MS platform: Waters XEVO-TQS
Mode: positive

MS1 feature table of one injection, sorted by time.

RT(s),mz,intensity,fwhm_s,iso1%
313,221.995,4.0e6,10,-
313,73.869,3.6e6,27,-
313,221.803,3.6e6,10,-
313,127.666,3.5e6,16,-
313,148.351,3.4e6,10,-
313,221.675,3.4e6,10,-
313,174.095,3.3e6,24,-
313,182.292,3.1e6,27,-
313,173.711,2.9e6,12,-
313,149.632,2.6e6,20,-
313,125.040,2.5e6,43,-
313,171.405,2.2e6,12,-
315,59.075,5.6e7,14,-
315,59.011,5.4e7,16,-
315,59.139,5.0e7,14,-
315,58.947,5.0e7,16,-
315,58.883,4.9e7,14,-
315,59.203,4.9e7,14,-
315,59.331,4.8e7,12,-
315,58.819,4.7e7,14,-
315,59.267,4.7e7,14,-
315,58.755,4.6e7,16,-
315,59.395,3.0e7,14,-
315,147.454,2.8e7,14,-
315,145.533,2.2e7,14,-
315,60.100,2.1e7,14,-
315,60.356,1.5e7,14,-
315,56.001,1.5e7,14,-
315,56.065,1.4e7,14,-
315,55.809,1.4e7,14,-
315,55.745,1.3e7,14,-
315,55.873,1.3e7,14,-
315,55.937,1.2e7,14,-
315,144.252,1.2e7,16,-
315,55.681,1.1e7,16,-
315,56.129,1.1e7,14,-
315,56.257,1.0e7,14,-
315,55.616,1.0e7,16,-
315,56.321,9.9e6,16,-
315,58.434,9.6e6,18,-
315,173.262,8.9e6,92,-
315,173.198,7.7e6,92,-
315,144.188,6.9e6,14,-
315,127.986,6.6e6,86,-
315,128.434,6.5e6,18,-
315,83.156,6.4e6,14,-
315,139.321,6.4e6,31,-
315,222.251,6.1e6,10,-
315,82.836,5.8e6,16,-
315,270.149,5.6e6,120,-
315,83.412,5.6e6,10,-
315,148.287,5.5e6,14,-
315,73.934,4.9e6,16,-
315,82.708,4.9e6,14,-
315,150.336,4.8e6,37,-
315,143.292,4.6e6,53,-
315,222.187,4.4e6,10,-
315,82.772,4.4e6,10,-
315,74.062,4.1e6,10,-
315,222.059,4.1e6,10,-
315,181.651,3.9e6,35,-
315,143.484,3.9e6,8,-
315,183.765,3.5e6,98,-
315,279.626,3.4e6,14,-
315,237.620,3.2e6,20,-
315,149.824,3.2e6,33,-
315,195.164,3.1e6,37,-
315,111.271,3.0e6,27,-
315,129.395,2.9e6,16,-
315,128.819,2.8e6,20,-
315,251.067,2.6e6,20,-
317,236.083,1.1e7,106,-
317,236.275,9.6e6,90,-
317,173.647,5.9e6,16,-
317,184.149,5.6e6,84,-
317,164.361,5.3e6,65,-
317,184.469,3.8e6,41,-
317,199.134,3.3e6,12,-
317,164.425,3.3e6,14,-
317,61.060,3.2e6,10,-
317,265.795,3.1e6,29,-
317,181.844,2.9e6,14,-
319,236.211,9.1e6,106,-
319,181.908,3.2e6,24,-
321,268.548,9.2e6,16,-
321,227.054,8.6e6,96,-
321,269.509,7.2e6,51,-
321,267.588,7.1e6,80,-
321,267.524,7.0e6,43,-
321,139.770,5.5e6,10,-
321,209.316,5.1e6,10,-
321,269.445,5.1e6,37,-
321,452.827,3.1e6,10,-
323,267.972,2.0e7,14,-
323,268.164,1.8e7,14,-
323,268.036,1.7e7,12,-
323,267.844,1.4e7,14,-
323,268.228,1.4e7,12,-
323,268.292,1.4e7,10,-
323,268.100,1.4e7,14,-
323,267.780,1.3e7,16,-
323,267.908,1.3e7,18,-
323,268.420,1.3e7,10,-
323,268.484,1.1e7,10,-
323,267.716,1.1e7,20,-
323,268.356,1.1e7,14,-
323,140.154,8.2e6,12,-
323,267.652,7.9e6,75,-
323,269.957,7.1e6,75,-
323,139.834,6.3e6,14,-
323,139.642,5.7e6,12,-
323,268.612,5.5e6,20,-
323,139.962,5.4e6,12,-
323,209.188,5.0e6,16,-
323,209.444,4.8e6,12,-
323,140.282,3.8e6,12,-
323,209.124,3.8e6,12,-
323,209.380,3.3e6,10,-
323,209.508,2.9e6,12,-
325,235.763,9.9e6,108,-
325,235.378,5.6e6,73,-
325,208.996,4.5e6,14,-
325,208.932,4.1e6,12,-
325,139.513,4.1e6,10,-
325,140.218,3.6e6,8,-
325,208.867,3.5e6,8,-
325,208.803,2.7e6,8,-
327,184.405,4.9e6,106,-
327,238.004,3.4e6,29,-
327,237.876,3.0e6,37,-
329,269.765,6.8e6,98,-
329,183.957,5.5e6,67,-
329,184.341,5.2e6,71,-
329,188.888,3.0e6,33,-
331,235.827,1.3e7,100,-
331,60.420,6.9e6,10,-
331,184.533,5.7e6,18,-
331,184.021,5.4e6,63,-
331,453.659,5.3e6,94,-
331,143.356,4.6e6,108,-
331,128.562,4.4e6,12,-
331,139.385,4.3e6,14,-
331,150.208,3.9e6,90,-
331,142.651,3.7e6,14,-
331,194.075,3.1e6,18,-
333,59.651,1.7e7,16,-
333,60.292,1.6e7,16,-
333,147.519,1.6e7,12,-
333,59.587,1.5e7,14,-
333,56.257,1.3e7,14,-
333,233.714,1.2e7,106,-
333,234.098,1.1e7,104,-
333,235.699,1.0e7,112,-
333,234.290,8.6e6,45,-
333,236.339,8.4e6,18,-
333,270.213,7.3e6,84,-
333,144.060,7.1e6,16,-
333,144.124,7.0e6,14,-
333,83.220,6.3e6,12,-
333,83.092,6.2e6,10,-
333,184.277,5.7e6,63,-
333,142.972,5.6e6,84,-
333,285.197,4.8e6,27,-
333,150.144,4.6e6,65,-
333,142.780,4.3e6,84,-
333,270.405,4.1e6,33,-
333,285.261,3.7e6,12,-
333,110.759,3.6e6,75,-
333,149.824,3.5e6,12,-
335,145.533,2.4e7,16,-
335,144.316,1.9e7,14,-
335,217.064,1.8e7,8,-
335,217.384,1.8e7,10,-
335,217.128,1.7e7,8,-
335,59.844,1.7e7,16,-
335,217.000,1.6e7,14,-
335,217.256,1.6e7,12,-
335,217.192,1.6e7,12,-
335,217.448,1.5e7,10,-
335,217.320,1.5e7,10,-
335,216.872,1.4e7,12,-
335,216.808,1.3e7,12,-
335,216.936,1.3e7,14,-
335,217.512,1.3e7,8,-
335,55.681,1.2e7,14,-
335,217.576,1.2e7,8,-
335,55.616,1.2e7,12,-
335,216.744,1.0e7,12,-
335,235.635,9.6e6,114,-
335,144.188,9.4e6,12,-
335,173.455,7.9e6,84,-
335,279.434,7.1e6,71,-
335,83.284,6.3e6,10,-
335,227.502,6.2e6,47,-
335,143.228,5.0e6,102,-
335,74.190,4.5e6,10,-
335,223.276,4.4e6,12,-
335,183.893,4.4e6,94,-
335,162.504,4.2e6,12,-
335,189.144,3.2e6,27,-
335,188.952,3.2e6,27,-
337,58.947,6.0e7,14,-
337,145.469,5.7e7,14,-
337,59.331,4.4e7,14,-
337,59.395,3.4e7,12,-
337,147.454,3.2e7,14,-
337,60.036,2.3e7,14,-
337,59.972,2.0e7,16,-
337,59.715,1.9e7,16,-
337,59.779,1.8e7,14,-
337,60.228,1.8e7,14,-
337,56.065,1.7e7,14,-
337,59.459,1.7e7,12,-
337,56.129,1.6e7,14,-
337,55.809,1.6e7,12,-
337,55.937,1.5e7,14,-
337,144.252,1.5e7,12,-
337,55.873,1.4e7,14,-
337,56.321,1.4e7,12,-
337,55.745,1.3e7,14,-
337,59.523,1.3e7,16,-
337,58.434,1.2e7,12,-
337,60.356,1.2e7,14,-
337,55.552,1.0e7,12,-
337,234.226,1.0e7,88,-
337,228.142,8.5e6,10,-
337,82.900,8.2e6,12,-
337,228.399,8.0e6,12,-
337,228.078,7.4e6,8,-
337,173.519,7.3e6,39,-
337,58.370,7.1e6,12,-
337,227.822,7.0e6,18,-
337,83.348,6.8e6,10,-
337,228.014,6.5e6,8,-
337,128.242,6.5e6,20,-
337,228.270,6.4e6,16,-
337,128.498,6.3e6,39,-
337,162.440,6.2e6,12,-
337,227.886,6.1e6,10,-
337,82.836,6.1e6,12,-
337,227.694,6.0e6,10,-
337,228.527,6.0e6,12,-
337,73.934,5.7e6,10,-
337,279.562,5.0e6,63,-
337,82.708,4.8e6,12,-
337,139.001,4.8e6,39,-
337,138.873,4.6e6,27,-
337,128.819,4.5e6,16,-
337,234.418,4.5e6,18,-
337,150.016,4.4e6,84,-
337,74.254,4.1e6,16,-
337,172.686,3.9e6,98,-
337,453.851,3.9e6,98,-
337,199.134,3.6e6,12,-
337,279.626,2.8e6,16,-
340,233.842,1.1e7,98,-
340,236.147,9.6e6,110,-
340,83.028,9.5e6,12,-
340,226.926,8.3e6,77,-
340,269.829,6.2e6,80,-
340,227.758,6.1e6,18,-
340,143.164,5.8e6,47,-
340,142.715,5.6e6,37,-
340,236.403,5.4e6,82,-
340,227.950,5.2e6,14,-
340,143.420,5.0e6,10,-
340,149.888,4.5e6,35,-
340,149.952,4.4e6,61,-
340,148.351,3.7e6,10,-
340,129.075,3.6e6,77,-
340,265.923,3.6e6,63,-
342,278.922,9.1e6,94,-
342,279.242,7.6e6,135,-
342,279.370,7.2e6,139,-
342,235.442,6.5e6,94,-
342,216.616,3.5e6,12,-
342,183.701,3.3e6,39,-
342,129.203,3.2e6,41,-
344,277.001,9.5e7,8,-
344,276.873,8.3e7,8,-
344,276.745,7.1e7,8,-
344,220.586,6.5e7,10,-
344,277.577,6.2e7,8,-
344,276.681,4.1e7,6,-
344,220.650,3.7e7,14,-
344,277.769,2.5e7,8,-
344,220.714,2.4e7,8,-
344,218.537,2.1e7,10,-
344,277.833,1.9e7,8,-
344,278.153,1.6e7,8,-
344,278.602,1.2e7,10,-
344,276.617,1.1e7,10,-
344,218.473,1.0e7,12,-
344,139.642,5.2e6,8,-
346,277.193,9.6e7,8,-
346,276.809,7.7e7,8,-
346,277.513,7.7e7,8,-
346,277.641,4.2e7,8,-
346,277.705,3.4e7,8,-
346,278.538,1.6e7,14,-
346,278.282,1.5e7,8,-
346,278.410,1.3e7,8,-
346,233.778,1.1e7,114,-
346,278.730,9.6e6,31,-
346,278.666,9.3e6,20,-
346,279.306,8.4e6,179,-
346,279.178,7.9e6,267,-
346,279.114,7.7e6,167,-
346,452.891,3.8e6,33,-
348,233.457,8.2e6,102,-
350,278.986,9.2e6,90,-
350,278.858,7.7e6,65,-
352,233.970,1.3e7,92,-
352,233.521,8.3e6,86,-
352,226.862,7.7e6,80,-
354,146.686,8.4e7,71,-
354,146.302,2.1e7,14,-
354,235.955,1.1e7,96,-
354,227.118,8.6e6,96,-
354,128.370,6.8e6,29,-
354,279.498,6.6e6,49,-
354,143.420,4.0e6,16,-
356,59.267,5.0e7,16,-
356,58.691,4.8e7,14,-
356,146.430,3.8e7,88,-
356,59.972,2.1e7,14,-
356,59.844,2.0e7,16,-
356,60.100,1.9e7,14,-
356,55.937,1.8e7,14,-
356,59.651,1.7e7,14,-
356,55.745,1.7e7,14,-
356,179.410,1.4e7,16,-
356,59.523,1.3e7,16,-
356,60.356,1.2e7,14,-
356,144.188,1.0e7,14,-
356,233.585,9.7e6,88,-
356,83.156,9.7e6,12,-
356,82.964,9.6e6,10,-
356,83.092,8.1e6,18,-
356,147.583,7.5e6,14,-
356,172.942,7.5e6,20,-
356,179.538,7.4e6,12,-
356,173.583,7.3e6,16,-
356,55.488,7.1e6,10,-
356,144.124,6.8e6,10,-
356,234.354,6.8e6,45,-
356,144.060,6.6e6,12,-
356,128.306,6.4e6,49,-
356,74.062,6.3e6,14,-
356,74.254,6.1e6,16,-
356,147.711,5.9e6,43,-
356,74.318,5.7e6,10,-
356,164.233,5.3e6,14,-
356,143.100,5.2e6,18,-
356,149.952,5.0e6,20,-
356,184.405,4.7e6,20,-
356,234.418,4.5e6,14,-
356,149.760,4.1e6,16,-
356,163.721,4.1e6,18,-
358,58.883,5.8e7,14,-
358,58.947,5.7e7,16,-
358,59.011,5.4e7,14,-
358,327.010,4.2e7,6,-
358,58.627,4.0e7,14,-
358,328.867,4.0e7,8,-
358,329.059,3.9e7,8,-
358,328.931,3.8e7,8,-
358,326.818,3.7e7,6,-
358,327.202,3.6e7,8,-
358,327.074,3.5e7,6,-
358,329.251,3.5e7,12,-
358,327.138,3.4e7,8,-
358,327.266,3.3e7,6,-
358,326.754,3.3e7,8,-
358,329.379,3.3e7,8,-
358,328.675,3.0e7,6,-
358,329.315,3.0e7,8,-
358,329.443,2.9e7,12,-
358,327.394,2.9e7,6,-
358,326.626,2.8e7,8,-
358,328.611,2.8e7,8,-
358,326.562,2.3e7,8,-
358,329.507,2.2e7,12,-
358,329.571,1.8e7,10,-
358,55.809,1.8e7,14,-
358,59.715,1.7e7,14,-
358,60.228,1.6e7,14,-
358,56.193,1.5e7,14,-
358,145.982,1.5e7,61,-
358,55.681,1.4e7,14,-
358,59.587,1.4e7,12,-
358,55.616,1.3e7,14,-
358,329.699,1.0e7,14,-
358,139.962,1.0e7,16,-
358,83.028,9.9e6,12,-
358,140.090,9.7e6,14,-
358,55.552,9.1e6,14,-
358,329.764,9.0e6,14,-
358,82.900,8.9e6,10,-
358,83.220,8.6e6,12,-
